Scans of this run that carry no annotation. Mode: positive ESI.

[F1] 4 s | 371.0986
peakList = {91.0571: 13, 149.0443: 4, 266.9972: 5, 268.9771: 7, 281.0500: 3, 285.0082: 100, 299.0603: 5, 355.0679: 34}

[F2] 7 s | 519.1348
peakList = {280.9899: 56, 404.9209: 13, 414.8254: 8, 422.8980: 18, 429.1136: 7, 433.8328: 19, 443.1708: 8, 453.9827: 8, 455.9474: 18, 457.1321: 8, 458.3310: 15, 459.4188: 24, 460.3057: 11, 463.4097: 9, 473.7071: 8, 475.0834: 19, 477.9601: 9, 483.1020: 15, 484.4077: 8, 492.5244: 10, 500.4594: 34, 501.1970: 65, 502.2327: 47, 503.0954: 100, 507.3156: 45, 509.7042: 12, 510.5944: 15, 513.0621: 10}

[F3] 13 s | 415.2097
peakList = {91.0644: 3, 119.0430: 100, 126.9644: 7, 132.9930: 6, 151.0099: 3, 247.0766: 3, 277.0229: 8, 279.0866: 4, 295.0491: 29, 397.0655: 11, 398.0341: 2}

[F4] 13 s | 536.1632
peakList = {149.0442: 42, 167.0547: 13, 221.0833: 11, 223.0626: 8, 225.0420: 3, 239.0939: 5, 281.0500: 59, 299.0604: 100, 326.9637: 3, 341.0161: 7, 344.9748: 24, 355.0676: 2, 359.0270: 15, 415.0345: 32}

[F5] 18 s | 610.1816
peakList = {91.0571: 5, 149.0441: 13, 167.0546: 5, 221.0832: 24, 225.0422: 2, 239.0937: 14, 268.9772: 2, 281.0497: 14, 285.0083: 35, 299.0603: 19, 344.9745: 5, 355.0681: 100, 400.9827: 9, 415.0339: 6, 418.9932: 7}

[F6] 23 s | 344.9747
peakList = {185.0947: 2, 199.0484: 3, 213.1473: 6, 225.2655: 3, 226.1962: 3, 233.1681: 5, 245.1799: 4, 257.2823: 2, 283.1970: 2, 285.1542: 2, 288.1755: 2, 289.2101: 2, 299.1787: 4, 301.1223: 6, 302.8322: 2, 309.2163: 5, 313.1516: 3, 315.0336: 2, 317.2340: 4, 326.1251: 14, 327.1203: 100, 328.0677: 11, 328.9617: 12, 336.1736: 2}

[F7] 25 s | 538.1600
peakList = {149.0442: 90, 150.0426: 11, 151.0410: 24, 167.0545: 29, 221.0831: 11, 223.0783: 13, 225.0431: 11, 227.0412: 6, 239.0926: 6, 281.0499: 63, 282.0506: 23, 283.0472: 64, 299.0602: 97, 300.0604: 52, 301.0578: 100, 343.0146: 9, 344.9750: 17, 345.9759: 13, 346.9725: 56, 360.0288: 7, 361.0256: 18, 417.0324: 22, 460.9497: 27, 478.9578: 8, 519.2542: 9, 520.9194: 8, 521.9159: 30, 522.9119: 9}

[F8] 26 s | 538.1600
peakList = {280.9734: 8, 282.0087: 4, 283.0280: 9, 421.2686: 3, 423.1974: 3, 425.1581: 3, 475.4828: 3, 477.2907: 4, 478.2105: 5, 492.2854: 4, 493.2914: 6, 494.2311: 11, 501.2686: 3, 502.3800: 8, 503.2592: 7, 505.1160: 30, 509.2626: 3, 510.2458: 3, 515.5581: 5, 519.2880: 38, 520.2744: 71, 521.1564: 100, 521.8955: 5, 523.0472: 4, 526.5474: 12, 528.1357: 6, 529.0645: 23, 529.8624: 11}

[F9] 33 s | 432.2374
peakList = {298.9315: 2, 319.0695: 2, 319.9237: 3, 320.8663: 16, 321.8782: 3, 322.8838: 14, 342.0218: 3, 343.0147: 4, 343.9922: 5, 358.1564: 2, 372.2338: 3, 386.2707: 4, 388.2018: 7, 396.2349: 6, 397.1660: 8, 400.9387: 2, 404.2222: 3, 410.4290: 3, 413.5028: 6, 414.1572: 65, 415.1837: 100, 415.7934: 4, 423.4445: 8, 424.2078: 3}

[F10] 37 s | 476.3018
peakList = {237.9500: 2, 306.9665: 2, 364.1591: 3, 413.2070: 2, 416.1829: 4, 417.1890: 6, 419.2157: 5, 420.2288: 21, 430.2086: 2, 432.1557: 7, 433.2295: 2, 440.1590: 6, 441.1766: 13, 445.3958: 2, 446.0806: 3, 448.3760: 3, 458.2735: 38, 459.2396: 100, 460.1198: 3, 467.1058: 11, 467.8208: 9}

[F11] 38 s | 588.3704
peakList = {383.3194: 7, 399.2186: 26, 400.1839: 5, 425.3215: 6, 490.4509: 4, 493.2720: 5, 527.4278: 4, 528.4193: 6, 531.1506: 4, 535.2727: 10, 539.6037: 5, 544.3253: 13, 545.2955: 9, 546.3559: 4, 549.0590: 6, 552.1390: 8, 553.3161: 63, 553.9747: 6, 559.4725: 5, 560.4595: 8, 570.3289: 100, 571.3131: 79, 572.2048: 5, 573.0502: 7, 575.6115: 6, 577.1990: 9, 579.3820: 57, 580.3820: 12}

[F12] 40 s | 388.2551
peakList = {255.2777: 3, 260.2466: 2, 271.0742: 2, 315.2405: 2, 316.6913: 2, 324.1141: 3, 325.1345: 2, 328.1781: 6, 329.2062: 3, 332.1226: 3, 335.2864: 2, 339.3097: 3, 343.3878: 3, 344.0960: 7, 345.1577: 8, 346.0620: 3, 352.2703: 8, 353.2715: 6, 360.2823: 5, 361.1657: 3, 366.3632: 3, 369.3142: 5, 370.1962: 66, 371.1709: 100, 372.1060: 6, 378.0786: 2, 378.9460: 7, 379.8621: 7}

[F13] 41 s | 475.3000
peakList = {339.2422: 3, 363.1750: 10, 377.2005: 2, 415.1673: 7, 416.2000: 34, 417.9425: 3, 419.2216: 100, 431.2426: 5, 439.1657: 5, 440.1907: 3, 447.1950: 2, 452.9232: 3, 457.2383: 36, 458.2297: 14, 463.5690: 2, 466.0704: 7, 466.8985: 8}

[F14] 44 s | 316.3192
peakList = {158.1804: 4, 183.9709: 3, 186.2157: 4, 188.0327: 9, 207.2190: 4, 212.2028: 5, 228.2411: 4, 235.1765: 4, 240.0084: 4, 241.1712: 4, 242.2277: 7, 245.1207: 6, 255.1785: 8, 256.2342: 13, 270.2046: 25, 274.2554: 8, 275.1442: 5, 275.9633: 5, 276.9913: 5, 280.2672: 9, 281.1938: 13, 286.1487: 3, 287.2534: 3, 288.1873: 5, 298.1342: 100, 299.1834: 45, 300.0739: 4, 301.1338: 5}

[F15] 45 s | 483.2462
peakList = {125.0989: 6, 143.1859: 3, 171.0511: 8, 199.0792: 5, 213.1944: 5, 227.0789: 21, 255.1026: 3, 295.0488: 4, 313.3267: 6, 397.2020: 6, 400.8737: 3, 412.2116: 4, 415.1927: 94, 421.2589: 5, 423.2070: 7, 427.3296: 3, 437.0975: 5, 439.3037: 11, 440.4611: 5, 441.3067: 5, 447.2191: 7, 448.2607: 6, 455.2248: 6, 465.1524: 100, 466.1970: 35, 467.0116: 7, 474.1672: 6, 474.9910: 14}

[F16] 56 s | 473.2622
peakList = {207.1169: 5, 221.0331: 5, 286.8810: 8, 329.2573: 5, 330.2305: 5, 355.7256: 5, 357.3132: 5, 369.1879: 8, 397.3741: 7, 397.9910: 5, 399.1747: 5, 401.1775: 7, 413.1215: 26, 416.3589: 13, 417.1792: 18, 423.1891: 5, 427.2053: 11, 428.4903: 7, 429.2115: 24, 430.9987: 30, 437.3416: 13, 438.1797: 5, 443.2423: 11, 445.3174: 7, 455.2117: 100, 456.2324: 31, 460.8134: 6, 464.5020: 9}

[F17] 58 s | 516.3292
peakList = {327.2992: 7, 366.7468: 7, 369.2429: 7, 373.2449: 7, 375.3224: 6, 415.1981: 14, 418.0380: 8, 425.3426: 6, 441.3459: 7, 456.4763: 8, 457.2353: 6, 459.4246: 14, 460.3596: 28, 463.0803: 8, 467.4078: 6, 472.2598: 22, 473.2097: 12, 474.1241: 6, 480.2288: 8, 481.1887: 43, 488.3291: 5, 489.3823: 7, 494.0217: 7, 494.7627: 12, 498.2673: 100, 499.2578: 88, 507.1334: 9, 507.9526: 12}

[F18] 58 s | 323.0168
peakList = {98.9837: 1, 175.0017: 1, 251.0323: 3, 295.0220: 4, 304.0225: 10, 305.0258: 3, 323.0167: 100}

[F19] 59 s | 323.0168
peakList = {183.1115: 7, 209.0956: 6, 210.9797: 18, 212.7487: 6, 217.1667: 5, 223.1443: 7, 225.1787: 4, 228.8664: 4, 239.2406: 6, 245.0470: 4, 248.2535: 4, 249.3132: 7, 251.1557: 7, 261.2607: 7, 263.2241: 4, 265.0100: 5, 267.0009: 5, 270.1038: 5, 277.1343: 7, 279.1761: 19, 281.0999: 4, 287.0707: 17, 287.9891: 17, 291.1741: 4, 294.2733: 8, 295.0573: 13, 305.1418: 100, 305.9766: 25}

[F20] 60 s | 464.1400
peakList = {123.0549: 32, 156.0501: 18, 181.9257: 21, 301.7287: 19, 318.0459: 23, 404.9362: 100, 406.9286: 30, 431.1810: 20, 446.0020: 36}

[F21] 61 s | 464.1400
peakList = {122.9976: 3, 171.1987: 4, 339.3226: 5, 350.1687: 6, 366.2338: 5, 387.1764: 3, 390.1946: 4, 399.8052: 3, 403.3465: 3, 404.1855: 5, 405.2118: 6, 408.2898: 8, 416.0272: 3, 418.1402: 3, 419.1608: 3, 420.1491: 17, 428.2281: 9, 429.2531: 15, 430.7467: 5, 433.0883: 3, 445.5446: 9, 446.1890: 100, 447.1043: 99, 447.9764: 4, 450.0923: 4, 452.9644: 5, 455.0978: 12, 455.8958: 10}

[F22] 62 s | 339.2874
peakList = {81.1055: 7, 111.0135: 4, 125.0788: 4, 135.1292: 5, 183.0614: 4, 191.1539: 4, 210.8853: 4, 213.0381: 5, 240.2637: 6, 247.2694: 9, 253.1254: 9, 254.2236: 6, 255.2423: 4, 265.1964: 13, 267.0558: 6, 269.1468: 9, 278.0194: 5, 279.1567: 15, 282.1500: 7, 283.1334: 6, 293.2445: 9, 294.9959: 7, 297.1898: 7, 303.1894: 31, 304.3613: 18, 321.1848: 100, 322.1789: 80, 323.2263: 8}

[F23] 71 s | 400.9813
peakList = {199.1172: 5, 227.0658: 5, 229.1324: 5, 255.1734: 6, 283.1954: 16, 287.2315: 5, 297.2232: 7, 299.1107: 24, 300.1451: 28, 301.1679: 11, 311.2633: 10, 326.9101: 5, 337.3819: 5, 339.1378: 5, 339.9091: 5, 341.0752: 9, 355.3307: 7, 356.1570: 5, 357.1013: 10, 358.1055: 5, 365.2243: 11, 366.2491: 5, 382.3074: 30, 383.1629: 100, 384.1125: 27, 386.0128: 24, 391.2816: 10, 392.3541: 10}

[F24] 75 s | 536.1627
peakList = {149.0443: 44, 167.0547: 15, 221.0835: 9, 223.0629: 9, 225.0417: 4, 239.0939: 5, 281.0500: 62, 299.0605: 100, 326.9641: 4, 341.0162: 8, 344.9749: 24, 359.0271: 16, 415.0345: 33, 520.9166: 8}

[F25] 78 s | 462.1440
peakList = {267.3191: 3, 297.1108: 3, 399.4912: 2, 409.2315: 3, 417.3756: 5, 418.2898: 3, 426.1980: 4, 427.0686: 2, 431.2904: 3, 432.3314: 2, 444.1408: 35, 445.1144: 100, 453.3671: 5, 457.2896: 3}

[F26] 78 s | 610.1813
peakList = {91.0570: 4, 149.0441: 14, 167.0542: 4, 221.0830: 26, 225.0417: 3, 239.0934: 15, 268.9764: 2, 281.0500: 14, 285.0081: 36, 299.0601: 24, 344.9749: 5, 355.0678: 100, 400.9815: 9, 415.0345: 8, 418.9926: 7}

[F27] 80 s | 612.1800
peakList = {91.0568: 5, 149.0439: 22, 167.0545: 7, 221.0833: 31, 222.0832: 6, 223.0806: 12, 239.0938: 13, 240.0937: 6, 241.0909: 7, 281.0477: 11, 283.0443: 7, 285.0087: 31, 286.0074: 12, 287.0049: 25, 299.0614: 11, 300.0576: 7, 301.0573: 16, 343.9084: 6, 355.0684: 63, 356.0684: 33, 357.0654: 100, 377.7257: 6, 401.9818: 5, 402.9836: 12, 411.3941: 5, 417.6861: 5, 534.9728: 5, 595.9496: 6}

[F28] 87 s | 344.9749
peakList = {226.2525: 2, 233.1536: 4, 283.1855: 2, 285.2154: 4, 288.3451: 4, 299.2043: 3, 301.2154: 2, 309.2652: 3, 313.1584: 3, 314.7902: 4, 317.2202: 2, 326.2675: 18, 327.1201: 100, 328.2314: 11, 328.9680: 15}

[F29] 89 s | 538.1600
peakList = {149.0440: 60, 150.0437: 6, 151.0403: 16, 167.0541: 23, 221.0828: 10, 223.0643: 10, 281.0495: 57, 282.0498: 21, 283.0470: 58, 299.0600: 89, 300.0603: 34, 301.0573: 100, 343.0151: 6, 344.9729: 13, 345.9736: 11, 346.9722: 28, 353.2619: 7, 359.0263: 10, 360.0315: 6, 361.0238: 18, 416.0335: 10, 417.0325: 53, 460.9478: 19, 492.0917: 8, 502.0493: 7, 520.0178: 9, 521.9150: 26, 522.9149: 20}

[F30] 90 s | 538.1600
peakList = {280.9848: 9, 282.1082: 5, 282.9902: 11, 503.0913: 2, 504.2641: 3, 505.1013: 39, 519.4193: 6, 520.3859: 28, 521.1133: 100, 522.0580: 3}

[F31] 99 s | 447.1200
peakList = {141.1344: 2, 289.2108: 2, 342.1096: 2, 343.0060: 5, 403.1534: 3, 411.1092: 2, 415.2958: 2, 416.2926: 4, 428.1711: 5, 429.2536: 20, 430.1854: 11, 431.0742: 100, 432.1410: 2, 437.8661: 2}

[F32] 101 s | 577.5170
peakList = {123.0597: 7, 221.1137: 12, 237.2865: 15, 239.1979: 22, 247.2660: 11, 265.2014: 42, 321.3546: 9, 403.9310: 9, 462.6698: 8, 472.3574: 7, 476.5579: 8, 479.3820: 31, 480.4106: 8, 504.9641: 9, 517.3095: 15, 533.3031: 21, 534.2933: 18, 536.3271: 12, 542.8018: 40, 546.9111: 18, 547.6553: 13, 559.2635: 100, 560.1776: 84, 561.1025: 65, 564.3660: 11, 566.0114: 62, 568.4493: 10, 569.0676: 86}

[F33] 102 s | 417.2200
peakList = {104.1213: 5, 119.0237: 74, 119.9776: 50, 121.0592: 11, 126.9656: 10, 135.0668: 6, 251.1519: 5, 278.0471: 6, 279.2235: 7, 296.1158: 14, 297.1017: 18, 305.1118: 5, 328.8400: 10, 343.1364: 7, 356.2001: 5, 357.3065: 5, 358.1424: 4, 361.1222: 7, 371.2954: 5, 373.1833: 13, 373.9642: 5, 375.1482: 4, 381.1824: 9, 384.0892: 5, 399.1131: 100, 400.1434: 46, 401.0462: 22, 407.9214: 11}

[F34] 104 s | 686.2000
peakList = {281.7545: 4, 283.2355: 4, 309.2614: 6, 339.2478: 5, 341.0309: 15, 342.0669: 6, 343.0448: 16, 355.0673: 15, 356.1380: 8, 357.0856: 21, 371.1332: 4, 429.0742: 57, 430.1431: 40, 431.0825: 100, 446.7253: 5, 459.2944: 4, 501.3444: 4, 588.5256: 11, 624.3972: 5, 642.4098: 7, 650.6144: 6, 659.6990: 9, 664.6243: 4, 668.2404: 40, 669.1782: 32, 670.0217: 7, 674.3459: 27, 675.0167: 18}

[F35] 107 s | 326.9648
peakList = {98.9838: 66, 120.0470: 2, 133.0853: 3, 153.0684: 2, 174.9915: 18, 233.0355: 6, 251.0457: 2, 267.0677: 1, 268.9791: 2, 285.0088: 4, 308.0607: 5, 309.0682: 2, 311.9384: 4, 326.9613: 100}

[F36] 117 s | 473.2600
peakList = {283.1435: 5, 330.1725: 5, 337.1992: 6, 342.0729: 5, 353.9191: 6, 373.2154: 7, 377.0925: 9, 379.3086: 9, 385.3210: 4, 398.2273: 6, 400.3329: 5, 413.1477: 37, 416.2113: 10, 417.2392: 22, 424.2091: 5, 427.2714: 11, 429.1234: 28, 430.2725: 10, 431.2012: 39, 432.0036: 5, 437.3369: 10, 438.2704: 7, 453.4947: 5, 455.1530: 100, 456.3448: 50, 464.2156: 22, 465.0288: 18, 465.8618: 6}

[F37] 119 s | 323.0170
peakList = {98.9842: 1, 163.1104: 1, 175.0017: 1, 195.0435: 1, 223.0380: 6, 224.0417: 1, 239.0326: 1, 250.0486: 1, 251.0327: 20, 252.0359: 2, 267.0266: 1, 295.0223: 22, 296.0260: 3, 304.0225: 22, 305.0253: 7, 323.0169: 100}

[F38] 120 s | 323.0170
peakList = {141.0036: 3, 159.0886: 2, 163.0741: 3, 176.0799: 3, 191.1800: 2, 195.0875: 3, 209.1598: 3, 210.9971: 4, 213.1400: 3, 224.9438: 3, 249.2908: 4, 252.9009: 4, 259.2581: 4, 263.2278: 6, 264.2396: 3, 265.1973: 3, 267.0324: 5, 269.2438: 3, 277.2764: 9, 279.1663: 5, 281.1509: 5, 287.1760: 4, 288.1232: 9, 295.3406: 5, 301.1877: 3, 304.3806: 16, 305.1606: 100, 306.1732: 19}

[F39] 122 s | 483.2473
peakList = {124.9969: 4, 157.1275: 2, 171.1460: 4, 199.1898: 10, 213.1293: 3, 227.1624: 12, 295.1382: 4, 382.2660: 3, 383.1895: 2, 385.3587: 4, 397.4424: 3, 411.2520: 2, 415.1915: 98, 421.0814: 4, 422.5106: 3, 423.3561: 4, 427.3146: 3, 439.2543: 9, 440.1943: 2, 441.2955: 4, 447.1023: 10, 448.0442: 7, 462.9879: 2, 465.0978: 100, 466.1598: 37, 467.2213: 2, 474.3848: 5, 475.3150: 6}

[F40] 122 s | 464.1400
peakList = {123.0548: 38, 171.1384: 29, 215.8911: 29, 286.7741: 33, 318.6745: 28, 404.9361: 100, 430.5146: 30}

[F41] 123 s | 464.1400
peakList = {195.1048: 2, 326.7579: 4, 339.3554: 6, 341.2527: 3, 379.1738: 5, 390.2694: 3, 399.1995: 3, 401.9181: 4, 403.9631: 6, 407.0731: 3, 408.3080: 4, 412.2440: 3, 415.1823: 3, 417.7338: 4, 420.1885: 12, 428.2971: 8, 429.2892: 7, 441.5240: 5, 442.2878: 5, 446.1093: 100, 447.1440: 89, 448.1626: 3, 449.1352: 2, 452.3361: 3, 452.9774: 3, 455.0840: 13, 455.8794: 8, 456.9287: 3}

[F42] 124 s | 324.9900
peakList = {95.0854: 41, 128.0299: 35, 129.0360: 35, 165.0869: 85, 166.9497: 44, 182.9830: 35, 269.1285: 100, 296.0234: 70, 297.0096: 73, 307.1497: 49, 312.9989: 46}

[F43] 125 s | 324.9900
peakList = {153.1840: 4, 183.0670: 5, 191.1392: 5, 201.1798: 4, 209.1660: 4, 211.0655: 13, 213.0611: 4, 222.9903: 9, 243.2201: 4, 250.2237: 6, 251.2049: 9, 255.1677: 10, 263.1826: 7, 264.2799: 4, 265.2136: 15, 266.1668: 4, 268.2562: 4, 269.1698: 19, 272.1797: 4, 279.1302: 9, 281.1312: 7, 283.0359: 8, 289.1676: 6, 290.0864: 15, 297.1887: 9, 306.2115: 14, 307.2519: 100, 308.1829: 25}

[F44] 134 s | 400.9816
peakList = {199.0407: 5, 201.1613: 5, 213.0830: 5, 243.1585: 5, 257.0077: 6, 282.2741: 5, 283.3286: 11, 293.2012: 5, 299.2223: 20, 300.1456: 40, 301.1159: 25, 311.9165: 6, 327.1458: 7, 329.1877: 6, 338.2536: 6, 341.1682: 13, 344.2067: 7, 345.2703: 5, 355.2816: 13, 356.1180: 5, 357.1471: 10, 359.0478: 5, 365.3406: 18, 382.2843: 14, 383.1897: 100, 384.1787: 11, 385.8952: 20, 391.8545: 9}

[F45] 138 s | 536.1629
peakList = {149.0441: 44, 167.0546: 14, 221.0831: 10, 223.0623: 8, 225.0418: 3, 239.0941: 5, 281.0497: 61, 299.0602: 100, 326.9638: 4, 341.0157: 7, 344.9743: 25, 359.0264: 14, 415.0343: 35, 520.9147: 9}

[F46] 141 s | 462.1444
peakList = {297.1740: 2, 341.2238: 2, 390.1808: 4, 402.2307: 2, 417.3683: 4, 418.2158: 3, 427.2331: 2, 429.2714: 2, 430.9538: 2, 444.2707: 25, 445.1241: 100, 452.9337: 9, 453.7811: 2}

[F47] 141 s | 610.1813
peakList = {91.0571: 5, 149.0440: 16, 167.0547: 5, 221.0833: 28, 225.0418: 3, 239.0937: 15, 266.9968: 3, 268.9776: 3, 281.0499: 12, 285.0083: 41, 299.0604: 22, 344.9746: 6, 355.0681: 100, 373.0756: 2, 400.9826: 9, 415.0340: 9, 418.9929: 7}

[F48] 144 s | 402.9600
peakList = {277.1732: 8, 282.1643: 7, 283.2700: 70, 284.2837: 7, 300.1901: 7, 301.3759: 8, 309.3074: 7, 325.1740: 8, 326.1764: 11, 327.2538: 11, 329.2810: 10, 331.0861: 7, 343.1236: 11, 347.2935: 10, 356.1042: 7, 357.3004: 10, 359.3109: 12, 360.3725: 10, 361.2332: 7, 367.2739: 22, 371.7823: 14, 384.2315: 52, 385.1786: 100, 386.1571: 58, 387.0069: 21, 388.0234: 56, 394.8166: 8, 397.2639: 6}

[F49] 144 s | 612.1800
peakList = {91.0571: 11, 149.0441: 22, 167.0546: 5, 221.0832: 25, 222.0832: 7, 222.1824: 4, 223.0806: 13, 225.0444: 6, 239.0943: 20, 241.0916: 6, 281.0494: 9, 283.0467: 8, 285.0086: 33, 286.0096: 11, 287.0060: 25, 299.0597: 20, 300.0544: 5, 301.0577: 19, 335.2716: 4, 355.0681: 59, 356.0692: 34, 357.0659: 100, 401.9824: 4, 402.9836: 12, 415.1351: 4, 417.0306: 12, 420.9887: 9, 595.1194: 5}

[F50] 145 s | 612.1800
peakList = {221.0594: 3, 223.0266: 3, 267.0713: 3, 281.1377: 7, 282.1190: 2, 283.0952: 4, 355.0239: 61, 356.0303: 43, 357.0304: 100, 371.0862: 3, 373.2023: 5, 427.4124: 3, 550.2835: 3, 568.3768: 3, 577.3826: 2, 579.1718: 9, 582.3065: 4, 593.3540: 4, 594.3989: 17, 595.2159: 14, 596.1281: 4, 597.3650: 2, 600.7088: 19, 602.7017: 3, 603.3663: 5}

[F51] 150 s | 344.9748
peakList = {241.2083: 3, 298.2471: 3, 301.1502: 4, 309.1446: 3, 313.2644: 4, 314.9503: 6, 317.2279: 3, 326.1734: 12, 327.1289: 100, 328.1410: 11, 329.0352: 11, 336.0701: 3}

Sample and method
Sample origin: Homo sapiens
Mass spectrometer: LTQ Orbitrap Velos
Preparation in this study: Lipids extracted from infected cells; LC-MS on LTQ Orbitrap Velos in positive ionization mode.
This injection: time: 36 h post-infection; method: lipidomics, positive ionization, LTQ Orbitrap Velos; dose: MOI 5; strain: 2B4; treatment: icSARS-CoV infection; material: cells
Title: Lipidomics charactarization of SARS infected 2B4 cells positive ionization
